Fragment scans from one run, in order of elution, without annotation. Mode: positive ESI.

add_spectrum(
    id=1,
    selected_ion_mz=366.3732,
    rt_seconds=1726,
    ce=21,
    mz_values=[202.0775,366.3725,328.3026,143.8563,297.8279,203.0849,228.1524,76.9740,238.9243,84.0052],
    intensity_values=[999,883,226,218,211,199,196,195,191,158]
)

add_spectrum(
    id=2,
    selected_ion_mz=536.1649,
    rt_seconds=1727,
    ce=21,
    mz_values=[536.1663,281.0515,299.0615,415.0397,330.2181,105.0858],
    intensity_values=[999,552,549,388,310,265]
)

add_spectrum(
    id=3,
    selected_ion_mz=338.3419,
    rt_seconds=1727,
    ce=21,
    mz_values=[338.3415,203.0851,101.1102,70.0844,105.9485],
    intensity_values=[999,693,89,86,82]
)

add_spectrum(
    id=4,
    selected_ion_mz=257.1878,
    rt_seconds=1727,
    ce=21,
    mz_values=[257.1879,71.9117,110.0998,108.9689,178.7839,94.9937],
    intensity_values=[999,121,111,100,100,98]
)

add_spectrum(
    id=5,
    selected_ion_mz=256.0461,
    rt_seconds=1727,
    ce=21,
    mz_values=[256.0456,194.0090,218.8542,250.2868,88.0755],
    intensity_values=[999,758,82,79,77]
)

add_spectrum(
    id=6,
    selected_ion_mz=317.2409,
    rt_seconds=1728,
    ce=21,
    mz_values=[102.1279,86.0327,109.8883,272.7558,259.8764,74.9356,248.9774,185.8203,72.0583,80.9511,62.9401,199.8224,59.9189],
    intensity_values=[999,339,330,326,317,315,301,288,285,285,269,269,259]
)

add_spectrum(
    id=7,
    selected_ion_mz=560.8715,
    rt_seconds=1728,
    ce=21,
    mz_values=[203.0852,82.0983,476.2899,158.9643,417.8708,266.1850,428.6883,445.0250,440.7390,164.8385,60.9844],
    intensity_values=[999,201,191,191,175,170,166,157,155,147,141]
)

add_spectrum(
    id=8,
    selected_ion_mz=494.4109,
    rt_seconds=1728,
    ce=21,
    mz_values=[426.5022,73.9079,263.1239,133.0575,94.8769,129.9400],
    intensity_values=[999,883,790,790,759,756]
)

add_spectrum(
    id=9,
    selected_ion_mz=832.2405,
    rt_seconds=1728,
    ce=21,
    mz_values=[832.2413,355.0701,299.0629,415.0372,221.0852,281.0511,239.0955,481.4943,503.1044,239.9925,327.7203,381.1236,376.3617,106.0256,88.0271,120.0271],
    intensity_values=[999,601,189,129,121,106,90,73,72,68,66,63,61,59,58,53]
)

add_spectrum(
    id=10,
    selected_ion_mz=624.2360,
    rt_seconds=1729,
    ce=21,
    mz_values=[203.0855,624.2356,295.1044,239.0958,464.4280,207.1403],
    intensity_values=[999,327,219,139,109,98]
)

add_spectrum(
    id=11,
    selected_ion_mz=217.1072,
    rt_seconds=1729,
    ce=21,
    mz_values=[217.1059,155.0703,173.0808,176.9680],
    intensity_values=[999,176,166,61]
)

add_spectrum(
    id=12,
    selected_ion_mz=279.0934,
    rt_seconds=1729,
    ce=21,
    mz_values=[149.0232,279.0926,167.0339,57.0699,154.9486,119.9860,223.0228],
    intensity_values=[999,591,323,145,92,79,77]
)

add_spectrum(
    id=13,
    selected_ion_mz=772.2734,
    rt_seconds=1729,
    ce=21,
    mz_values=[203.0853,772.2756,108.9751,371.1820,245.7308,245.9691],
    intensity_values=[999,454,235,195,194,188]
)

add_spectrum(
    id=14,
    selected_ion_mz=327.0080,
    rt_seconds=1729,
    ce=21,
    mz_values=[203.0854,238.2674,97.0124,193.2310],
    intensity_values=[999,164,161,150]
)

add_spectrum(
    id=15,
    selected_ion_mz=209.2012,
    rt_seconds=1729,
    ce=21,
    mz_values=[209.2011,203.0852,201.0697,123.1419,110.0921,55.9707,64.0419],
    intensity_values=[999,88,20,20,18,18,16]
)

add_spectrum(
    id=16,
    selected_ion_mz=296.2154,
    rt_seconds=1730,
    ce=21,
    mz_values=[296.2155,207.1859,125.1075,90.9767,127.9590,123.1529,53.9409,276.1742,142.0776,55.9658],
    intensity_values=[999,361,276,128,75,65,64,62,61,54]
)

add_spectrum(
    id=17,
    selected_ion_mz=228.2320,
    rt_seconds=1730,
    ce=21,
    mz_values=[228.2321,203.0856,108.8822,194.9403,189.9879,181.9249,138.0004,73.9312,73.9121],
    intensity_values=[999,359,71,68,68,67,64,62,60]
)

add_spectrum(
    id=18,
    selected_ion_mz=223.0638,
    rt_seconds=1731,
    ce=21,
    mz_values=[203.0857,223.0636,95.0857],
    intensity_values=[999,806,179]
)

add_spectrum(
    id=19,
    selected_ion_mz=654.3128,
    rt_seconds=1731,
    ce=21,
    mz_values=[203.0862,95.1119,98.9649,550.0213,393.1485],
    intensity_values=[999,222,210,186,169]
)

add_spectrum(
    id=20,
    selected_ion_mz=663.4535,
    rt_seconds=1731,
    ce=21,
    mz_values=[663.4527,607.3898,71.7520,98.5520,131.5964,72.7046,124.4764,76.9720],
    intensity_values=[999,613,517,510,503,502,468,459]
)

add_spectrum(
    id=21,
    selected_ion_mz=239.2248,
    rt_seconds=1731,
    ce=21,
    mz_values=[102.1280,131.0613,154.0720,172.9556,214.2351],
    intensity_values=[999,345,326,318,300]
)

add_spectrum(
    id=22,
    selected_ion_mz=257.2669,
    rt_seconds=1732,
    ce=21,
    mz_values=[257.2669,203.0856,130.9818,239.7354,107.1228,125.9482,250.0394],
    intensity_values=[999,504,80,68,65,65,61]
)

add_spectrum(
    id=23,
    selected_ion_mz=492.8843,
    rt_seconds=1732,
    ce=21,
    mz_values=[102.1277,158.9642,492.8832,155.1149,196.1815,148.9157,195.2218,143.1853],
    intensity_values=[999,258,123,104,93,91,91,87]
)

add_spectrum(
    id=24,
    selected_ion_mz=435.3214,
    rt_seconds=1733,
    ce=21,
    mz_values=[61.1863,332.6207,97.7018,195.6545,85.5868,225.5351,165.5843,109.9229,160.8772,80.5129,226.2729,79.3440],
    intensity_values=[999,950,946,880,865,856,831,826,817,812,811,783]
)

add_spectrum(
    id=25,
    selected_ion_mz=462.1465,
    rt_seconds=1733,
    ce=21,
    mz_values=[203.0850,238.0341,235.7461,285.8667,434.6630],
    intensity_values=[999,191,186,172,171]
)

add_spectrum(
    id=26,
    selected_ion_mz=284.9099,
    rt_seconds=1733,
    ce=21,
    mz_values=[203.0857,80.9479,186.9802,119.0674,62.0362],
    intensity_values=[999,159,139,130,117]
)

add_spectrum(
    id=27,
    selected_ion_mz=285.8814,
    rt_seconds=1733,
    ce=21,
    mz_values=[285.8819,103.9505,58.0530,247.8923,157.1175,164.1989,191.2264,260.0176,105.0384],
    intensity_values=[999,776,608,581,573,533,518,495,486]
)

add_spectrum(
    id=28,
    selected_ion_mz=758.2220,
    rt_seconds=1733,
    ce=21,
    mz_values=[758.2215,299.0619,359.0285,355.0699,184.0735,415.0365,429.0882,503.1083,281.0509,221.0843,225.0432,149.0453,239.0942,344.9772,341.0183,167.0555,156.9083,241.7285,293.2896,502.0123,309.3378,486.9678,170.0273,431.3376,114.9667],
    intensity_values=[999,267,155,149,132,116,114,106,82,59,58,55,47,40,36,35,31,30,27,25,25,25,24,22,22]
)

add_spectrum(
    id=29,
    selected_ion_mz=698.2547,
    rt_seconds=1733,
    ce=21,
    mz_values=[698.2542,295.1028,221.0844,149.0445,225.0434,492.7831,608.6475,369.1223,281.0514,507.0057,385.0333,103.9196,160.8796,173.0459,586.7924,448.6711,270.9423],
    intensity_values=[999,321,317,225,221,178,176,171,170,164,156,154,151,148,147,144,142]
)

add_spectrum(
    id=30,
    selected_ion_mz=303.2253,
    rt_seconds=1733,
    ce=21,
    mz_values=[102.1279,144.8687,77.9124,51.9649,163.0051],
    intensity_values=[999,452,425,391,384]
)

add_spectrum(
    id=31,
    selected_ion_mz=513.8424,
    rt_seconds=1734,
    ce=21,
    mz_values=[284.8949,173.8618,499.1863,251.2395,470.0230,191.1692,125.8550,128.1363,78.9950],
    intensity_values=[999,975,835,825,821,813,753,752,737]
)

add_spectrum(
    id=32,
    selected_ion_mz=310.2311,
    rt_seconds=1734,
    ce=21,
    mz_values=[310.2310,207.1855,247.0544,85.0275,54.9987,56.9635,198.0525],
    intensity_values=[999,625,266,259,252,237,232]
)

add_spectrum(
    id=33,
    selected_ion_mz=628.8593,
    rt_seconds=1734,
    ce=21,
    mz_values=[203.0852,218.9615,203.8479,398.0761,347.6898,303.2647,155.9941],
    intensity_values=[999,208,199,197,186,179,172]
)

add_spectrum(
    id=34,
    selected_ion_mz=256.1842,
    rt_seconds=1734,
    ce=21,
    mz_values=[256.1841,194.0091,70.8988,58.9160,89.0235],
    intensity_values=[999,121,21,17,17]
)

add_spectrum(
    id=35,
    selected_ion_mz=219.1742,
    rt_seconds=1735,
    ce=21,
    mz_values=[219.1742,203.0850,147.8190],
    intensity_values=[999,418,87]
)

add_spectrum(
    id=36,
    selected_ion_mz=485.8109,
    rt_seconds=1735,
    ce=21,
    mz_values=[295.0030,207.9942,57.0374,181.9461,213.0687,61.0593],
    intensity_values=[999,869,804,799,793,790]
)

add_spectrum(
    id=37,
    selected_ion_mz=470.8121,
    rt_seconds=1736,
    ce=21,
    mz_values=[203.0851,150.9231,340.3884,131.8770,242.0292,59.0886,115.9432,264.2162,329.2709,331.2715,323.0998],
    intensity_values=[999,208,202,193,190,189,187,186,181,172,170]
)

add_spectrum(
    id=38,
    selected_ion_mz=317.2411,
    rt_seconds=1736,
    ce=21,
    mz_values=[203.0851,102.1278,87.0748,217.0601,133.8500,81.9566],
    intensity_values=[999,513,165,163,162,159]
)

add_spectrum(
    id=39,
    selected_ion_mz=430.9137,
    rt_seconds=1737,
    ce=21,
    mz_values=[202.0777,158.9643,98.9843,203.0855,420.7468,66.9065,227.2773,318.9662,147.8337,268.3297],
    intensity_values=[999,507,370,277,199,170,163,163,154,145]
)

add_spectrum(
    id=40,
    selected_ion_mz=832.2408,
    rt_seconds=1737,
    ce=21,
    mz_values=[832.2382,355.0702,202.0779,299.0616,415.0382,221.0845,624.7661,281.0521,225.0430,239.0950,167.0551,429.0877,341.0182,535.2750,149.0443,672.8256],
    intensity_values=[999,545,350,241,104,102,85,78,76,73,67,63,58,57,56,54]
)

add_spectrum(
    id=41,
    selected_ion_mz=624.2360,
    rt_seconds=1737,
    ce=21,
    mz_values=[202.0776,624.2358,221.0844,295.1025,333.6741,203.0848,225.0434,152.9718,78.0121,251.1708],
    intensity_values=[999,554,390,303,181,160,157,149,147,142]
)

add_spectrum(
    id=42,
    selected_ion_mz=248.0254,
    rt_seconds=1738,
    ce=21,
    mz_values=[202.0776,248.0260,203.0854,59.9147,84.0985,163.8708],
    intensity_values=[999,943,320,214,187,170]
)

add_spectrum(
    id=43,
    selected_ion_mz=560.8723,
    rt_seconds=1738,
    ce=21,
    mz_values=[202.0780,158.9641,413.2038,138.1716,537.9827,455.7552,389.4687,84.8848],
    intensity_values=[999,252,185,181,177,174,166,152]
)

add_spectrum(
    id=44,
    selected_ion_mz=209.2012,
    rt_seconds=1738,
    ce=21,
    mz_values=[209.2011,202.0776,65.9598,82.9656],
    intensity_values=[999,92,16,16]
)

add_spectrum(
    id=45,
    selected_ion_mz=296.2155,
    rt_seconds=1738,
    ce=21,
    mz_values=[296.2156,207.1853,202.0777,125.1074,90.9767,169.9386,51.0673,258.3122,267.0390,54.0297,77.0349],
    intensity_values=[999,469,359,199,175,61,60,51,49,49,48]
)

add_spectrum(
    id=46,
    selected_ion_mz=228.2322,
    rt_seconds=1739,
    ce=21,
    mz_values=[228.2323,202.0779,203.0853,186.1616],
    intensity_values=[999,439,63,60]
)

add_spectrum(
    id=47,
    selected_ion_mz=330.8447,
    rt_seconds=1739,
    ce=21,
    mz_values=[202.0778,330.8427,53.1923,71.4446,165.7350,95.1037,115.3814],
    intensity_values=[999,268,209,189,185,174,162]
)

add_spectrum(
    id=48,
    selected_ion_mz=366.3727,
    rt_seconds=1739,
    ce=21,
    mz_values=[202.0779,366.3738,203.0841,266.8851,198.1500,103.1337,99.8812],
    intensity_values=[999,861,231,213,195,176,170]
)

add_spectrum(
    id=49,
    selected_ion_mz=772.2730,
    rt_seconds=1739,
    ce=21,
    mz_values=[203.0852,772.2729,510.3138,178.9265,651.7756,442.7907,363.7914,584.3785,132.8744],
    intensity_values=[999,423,231,224,221,220,219,213,179]
)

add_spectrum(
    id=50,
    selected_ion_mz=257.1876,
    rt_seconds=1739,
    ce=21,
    mz_values=[257.1876,231.9862,191.1789,173.9612],
    intensity_values=[999,119,112,100]
)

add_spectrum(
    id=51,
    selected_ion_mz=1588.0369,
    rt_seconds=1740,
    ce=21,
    mz_values=[975.8508,256.0788,1325.0100,476.1396,1159.5927,172.1094,560.5208,532.8303],
    intensity_values=[999,999,988,894,891,875,850,832]
)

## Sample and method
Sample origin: Homo sapiens; human cytomegalovirus
Acquired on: Thermo Orbitrap Exploris 240
Method: positive mode, reversed phase C18
Strain: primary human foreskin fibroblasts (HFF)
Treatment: HCMV infection with vehicle (water)
Time: 72 hours post infection
Material: cultured primary fibroblast cells
Sample: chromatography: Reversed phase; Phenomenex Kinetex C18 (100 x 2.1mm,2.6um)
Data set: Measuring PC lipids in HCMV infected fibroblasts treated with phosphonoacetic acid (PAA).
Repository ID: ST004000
